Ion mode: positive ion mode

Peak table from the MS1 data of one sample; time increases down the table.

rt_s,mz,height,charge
3,130.964,4.7e1,-
4,145.927,3.0e1,-
8,130.960,3.7e1,-
9,117.932,2.1e1,-
10,128.950,4.3e1,-
10,186.952,3.1e1,-
13,143.955,2.1e1,-
16,186.952,2.7e1,-
18,135.945,1.5e1,-
19,128.947,4.1e1,-
23,128.951,5.0e1,-
23,143.952,1.8e1,-
25,113.963,3.8e1,-
25,145.928,3.1e1,-
30,128.947,4.0e1,-
32,186.949,2.3e1,-
33,113.960,4.7e1,-
36,130.961,4.0e1,-
36,143.951,1.7e1,-
37,145.925,3.3e1,-
37,117.932,2.3e1,-
40,158.958,6.4e1,-
41,146.161,4.4e1,-
42,868.817,4.8e1,-
42,123.039,2.9e1,-
42,986.764,2.5e1,-
43,215.910,7.8e1,-
43,611.869,7.7e1,-
43,528.863,6.5e1,-
43,110.676,5.8e1,-
43,482.846,4.8e1,-
43,872.781,4.5e1,1
43,898.754,4.1e1,-
43,484.836,3.6e1,-
43,676.786,3.5e1,-
43,110.257,3.2e1,-
43,116.985,2.8e1,-
43,829.765,1.9e1,-
43,156.009,1.9e1,-
43,243.010,1.7e1,-
43,269.940,7.8e1,-
43,755.825,7.6e1,-
43,703.763,7.5e1,-
43,610.868,7.5e1,-
43,452.888,6.3e1,-
43,498.896,6.3e1,-
43,870.792,5.9e1,-
43,483.838,5.8e1,-
43,757.815,5.7e1,1
43,899.761,5.4e1,-
43,783.789,4.9e1,-
43,367.861,4.8e1,-
43,285.888,4.6e1,-
43,583.875,4.4e1,-
43,453.881,4.3e1,-
43,680.801,3.5e1,-
43,814.779,3.2e1,-
43,843.793,2.8e1,-
43,149.951,2.5e1,-
43,929.748,2.5e1,-
43,635.807,2.2e1,-
43,897.771,1.9e1,-
43,903.747,1.9e1,-
43,267.923,1.8e1,-
43,537.868,1.6e1,-
44,244.864,8.1e1,-
44,296.934,7.6e1,-
44,411.912,7.5e1,-
44,481.842,6.9e1,-
44,450.887,6.4e1,-
44,558.815,5.1e1,-
44,497.894,4.9e1,-
44,100.023,4.3e1,-
44,297.937,3.8e1,-
44,298.935,3.6e1,-
44,117.943,2.8e1,-
44,105.002,2.3e1,-
44,705.775,1.9e1,-
44,412.905,8.0e1,-
44,811.817,2.0e1,-
47,444.779,7.3e1,-
47,358.823,6.4e1,-
47,190.906,7.7e1,-
50,399.132,4.0e1,-
51,305.127,7.3e1,-
51,223.962,6.2e1,-
52,118.083,3.6e1,-
55,109.024,5.0e1,-
55,115.036,3.9e1,-
55,189.032,3.4e1,-
55,1178.324,2.0e1,-
56,364.063,7.6e1,-
56,835.235,5.6e1,-
56,112.048,5.1e1,-
56,337.076,4.5e1,-
56,673.146,4.4e1,-
56,305.130,3.5e1,-
56,133.053,3.2e1,-
56,106.046,2.0e1,-
56,696.191,7.9e1,-
56,1579.454,7.7e1,-
56,134.042,6.8e1,-
56,1579.945,6.0e1,-
56,514.109,4.7e1,-
56,381.535,4.6e1,-
56,576.085,4.1e1,-
57,461.185,5.5e1,-
57,1067.294,5.3e1,-
57,708.198,3.6e1,-
57,477.154,2.7e1,-
57,805.153,6.3e1,1
57,354.094,3.3e1,-
57,744.082,3.1e1,-
57,482.018,3.0e1,-
57,278.027,2.9e1,-
58,382.859,5.5e1,-
58,396.018,3.7e1,-
58,1581.244,3.2e1,-
58,1239.169,5.5e1,-
58,1240.151,3.8e1,-
59,261.041,5.2e1,-
59,169.006,4.4e1,-
59,565.041,3.1e1,-
59,210.935,2.9e1,-
59,304.146,2.4e1,-
60,897.050,4.7e1,-
60,174.887,3.8e1,-
60,222.934,2.8e1,-
60,165.050,6.1e1,-
60,518.985,4.5e1,-
60,690.870,1.7e1,-
61,517.997,3.8e1,-
61,494.003,2.3e1,-
61,912.012,2.1e1,-
61,652.915,1.8e1,-
61,873.040,1.5e1,-
61,455.004,6.1e1,-
61,553.037,4.6e1,-
61,509.020,3.1e1,-
62,509.004,3.2e1,-
62,837.105,2.7e1,-
62,554.941,2.6e1,-
62,904.034,2.0e1,-
62,911.985,1.6e1,-
62,476.148,4.7e1,-
62,1139.207,3.1e1,-
63,836.117,2.6e1,-
63,525.159,2.3e1,-
63,304.140,1.5e1,-
63,738.132,4.7e1,-
63,499.094,3.6e1,-
63,806.154,1.8e1,-
64,489.182,3.9e1,-
64,837.117,2.7e1,-
64,305.996,1.8e1,-
65,495.003,3.0e1,-
65,189.030,2.3e1,-
66,264.019,3.5e1,-
67,396.025,4.0e1,-
67,105.106,1.4e1,-
68,268.943,3.3e1,-
68,516.988,5.9e1,-
69,134.042,3.2e1,-
69,379.973,1.4e1,-
70,277.967,3.3e1,-
70,189.036,3.1e1,-
70,215.011,1.9e1,-
71,268.937,2.7e1,-
71,242.985,2.3e1,-
71,489.183,2.0e1,-
71,150.054,1.8e1,-
72,138.051,2.7e1,-
72,111.003,1.7e1,-
72,102.052,1.7e1,-
73,129.013,4.1e1,-
73,127.032,3.0e1,-
74,543.112,7.0e1,-
74,276.110,6.1e1,-
74,147.070,4.3e1,-
74,489.171,2.2e1,-
74,115.037,2.1e1,-
75,123.046,2.3e1,-
75,275.986,2.9e1,-
75,490.164,2.3e1,-
75,463.052,1.4e1,-
77,123.042,2.2e1,-
78,145.044,1.8e1,-
78,543.104,5.9e1,-
78,544.068,2.1e1,-
79,460.185,6.4e1,-
79,259.961,1.5e1,-
79,115.033,3.5e1,-
79,101.017,1.9e1,-
79,325.107,1.7e1,-
80,136.058,8.0e1,-
80,146.087,7.7e1,-
80,217.123,6.8e1,-
80,503.196,4.1e1,-
80,244.083,1.7e1,-
80,152.050,4.1e1,-
